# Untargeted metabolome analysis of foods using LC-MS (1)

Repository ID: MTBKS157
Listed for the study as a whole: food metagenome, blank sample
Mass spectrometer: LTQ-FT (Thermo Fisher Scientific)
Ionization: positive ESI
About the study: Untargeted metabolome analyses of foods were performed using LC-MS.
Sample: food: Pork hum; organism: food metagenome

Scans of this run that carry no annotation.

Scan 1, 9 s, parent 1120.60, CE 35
319.996 (38), 392.101 (100), 715.406 (24)

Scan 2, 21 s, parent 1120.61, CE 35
1096.250 (100)

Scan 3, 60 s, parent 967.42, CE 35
658.773 (100), 724.027 (13)

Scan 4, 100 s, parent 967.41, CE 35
326.391 (100)

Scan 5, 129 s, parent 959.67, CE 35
278.714 (25), 730.744 (100)

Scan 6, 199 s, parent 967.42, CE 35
935.527 (100)

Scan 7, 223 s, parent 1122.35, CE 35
722.884 (100), 1033.772 (16), 1112.870 (50)

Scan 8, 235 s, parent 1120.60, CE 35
489.382 (100)

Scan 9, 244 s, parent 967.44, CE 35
516.338 (100), 800.712 (51)

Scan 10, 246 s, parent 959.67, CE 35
506.593 (100), 917.271 (60)

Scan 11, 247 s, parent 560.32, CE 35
280.438 (100)

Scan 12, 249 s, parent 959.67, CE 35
757.552 (100)

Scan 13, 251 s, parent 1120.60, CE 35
428.757 (81), 429.978 (20), 523.923 (28), 981.091 (100)

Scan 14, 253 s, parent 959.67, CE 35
846.370 (31), 900.395 (100)

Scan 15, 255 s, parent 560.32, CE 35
157.195 (100)

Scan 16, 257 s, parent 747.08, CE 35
289.907 (25), 456.583 (40), 720.742 (100)

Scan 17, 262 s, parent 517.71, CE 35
440.647 (100)

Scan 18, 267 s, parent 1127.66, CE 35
1055.553 (100)

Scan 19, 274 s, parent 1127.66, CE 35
542.074 (100), 1035.573 (19)

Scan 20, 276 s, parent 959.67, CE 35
287.914 (47), 818.659 (100)

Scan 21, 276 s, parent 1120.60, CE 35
444.300 (100)

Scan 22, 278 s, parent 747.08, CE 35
198.687 (100), 438.698 (47), 672.909 (64)

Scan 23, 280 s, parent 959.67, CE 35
918.756 (100)

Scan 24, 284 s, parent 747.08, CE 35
274.415 (100)

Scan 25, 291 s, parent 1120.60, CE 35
547.342 (67), 687.024 (100)

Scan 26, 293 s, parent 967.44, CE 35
588.556 (100), 642.476 (79)

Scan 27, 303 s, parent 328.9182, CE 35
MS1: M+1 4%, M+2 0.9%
287.753 (100), 305.338 (2)

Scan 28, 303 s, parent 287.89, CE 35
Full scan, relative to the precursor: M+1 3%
222.140 (38), 227.083 (20), 232.025 (23), 237.137 (56), 245.050 (96), 246.917 (68), 252.842 (100), 266.766 (42), 270.022 (66)

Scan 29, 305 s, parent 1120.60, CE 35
676.339 (26), 677.158 (17), 1113.646 (100)

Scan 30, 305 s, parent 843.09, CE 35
656.921 (100)

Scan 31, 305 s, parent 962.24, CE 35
962.406 (100)

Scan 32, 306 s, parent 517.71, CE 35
443.780 (12), 482.359 (63), 487.896 (100), 504.210 (69)

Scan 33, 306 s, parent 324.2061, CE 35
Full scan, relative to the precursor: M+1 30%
212.115 (3), 268.163 (100)

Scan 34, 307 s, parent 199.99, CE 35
158.895 (100), 176.959 (1), 182.079 (3)

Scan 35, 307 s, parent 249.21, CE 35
114.918 (30), 116.909 (13), 135.123 (7), 148.852 (2), 159.061 (3), 173.055 (100), 174.824 (11), 202.998 (29), 206.936 (3), 207.804 (3), 208.936 (10), 213.189 (1), 220.991 (11), 226.915 (6), 227.948 (3), 230.892 (14), 235.095 (4)

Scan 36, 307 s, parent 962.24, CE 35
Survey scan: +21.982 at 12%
858.869 (46), 867.506 (65), 910.432 (100), 937.404 (35)

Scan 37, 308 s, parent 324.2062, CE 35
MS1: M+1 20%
184.049 (1), 268.129 (100)

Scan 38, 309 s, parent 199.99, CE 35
158.828 (100), 169.710 (1), 177.006 (1), 179.043 (2)

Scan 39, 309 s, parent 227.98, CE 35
182.237 (2), 186.919 (100), 210.247 (1)

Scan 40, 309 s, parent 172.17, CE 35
127.997 (17), 144.104 (7), 148.821 (21), 151.012 (48), 154.050 (100), 154.811 (12)

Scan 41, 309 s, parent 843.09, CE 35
352.031 (100)

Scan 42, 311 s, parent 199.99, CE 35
158.883 (100), 182.121 (1)

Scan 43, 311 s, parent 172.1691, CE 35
113.955 (2), 130.889 (100), 151.023 (6), 154.016 (3)

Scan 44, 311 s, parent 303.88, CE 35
109.097 (1), 218.938 (2), 262.252 (9), 262.913 (100), 267.337 (5), 275.020 (1), 283.282 (32), 292.343 (3), 294.786 (3)

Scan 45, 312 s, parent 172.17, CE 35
94.040 (7), 112.865 (2), 126.006 (14), 143.137 (5), 143.924 (14), 150.953 (100), 154.072 (67)

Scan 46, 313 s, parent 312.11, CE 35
139.917 (3), 224.208 (3), 225.108 (9), 233.955 (3), 252.264 (9), 268.057 (6), 270.801 (100), 272.145 (4), 275.857 (2), 285.028 (1), 288.271 (10), 290.883 (30), 302.834 (13)

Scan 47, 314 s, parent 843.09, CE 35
533.197 (100), 777.763 (93)

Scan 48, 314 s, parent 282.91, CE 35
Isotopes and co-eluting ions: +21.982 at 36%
135.094 (2), 241.773 (100), 264.839 (3)

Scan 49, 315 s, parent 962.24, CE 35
930.168 (100)

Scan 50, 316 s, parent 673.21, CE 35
583.970 (33), 588.880 (25), 626.544 (100), 631.250 (30), 632.002 (50), 652.806 (48)

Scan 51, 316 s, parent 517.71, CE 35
452.077 (100), 457.898 (71), 494.569 (44), 496.382 (53)

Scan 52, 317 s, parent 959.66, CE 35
545.267 (100)

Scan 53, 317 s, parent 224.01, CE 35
164.140 (8), 182.959 (100), 193.167 (4), 200.796 (13), 206.045 (3), 207.026 (10), 208.179 (7)

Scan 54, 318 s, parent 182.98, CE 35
141.843 (100), 165.034 (2)

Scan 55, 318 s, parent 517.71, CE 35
191.047 (100), 318.881 (62), 471.932 (70), 474.392 (41)

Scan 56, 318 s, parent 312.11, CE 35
129.991 (8), 139.032 (3), 212.997 (4), 233.159 (3), 234.208 (3), 267.036 (2), 270.778 (100), 274.886 (6), 294.152 (17), 295.075 (4)

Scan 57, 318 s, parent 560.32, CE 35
175.882 (23), 516.620 (25), 519.701 (41), 550.339 (100), 552.213 (87)

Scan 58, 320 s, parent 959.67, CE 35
912.940 (18), 914.435 (10), 937.331 (71), 946.323 (100)

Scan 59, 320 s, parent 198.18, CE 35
71.044 (2), 80.900 (8), 82.111 (3), 82.911 (13), 86.016 (2), 92.909 (14), 94.957 (6), 97.937 (1), 107.037 (10), 114.139 (3), 120.851 (8), 122.910 (2), 124.007 (2), 125.084 (9), 128.092 (5), 134.992 (2), 139.880 (3), 156.908 (100), 163.137 (4), 179.959 (20), 186.225 (8)

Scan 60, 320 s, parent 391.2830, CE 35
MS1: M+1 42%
129.018 (10), 148.948 (100), 149.837 (13), 168.019 (36), 260.933 (17), 278.849 (16), 279.818 (59), 303.022 (15), 319.726 (44), 346.155 (14), 350.729 (30), 363.840 (26)

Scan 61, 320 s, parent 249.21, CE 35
96.940 (11), 100.879 (26), 122.899 (35), 132.883 (13), 147.175 (27), 153.157 (10), 158.907 (72), 174.951 (87), 191.185 (16), 202.810 (76), 208.080 (19), 220.764 (100), 231.017 (92)

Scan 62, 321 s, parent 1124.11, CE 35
881.344 (79), 992.047 (100)

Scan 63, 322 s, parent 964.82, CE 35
884.746 (61), 934.097 (100), 946.459 (53)
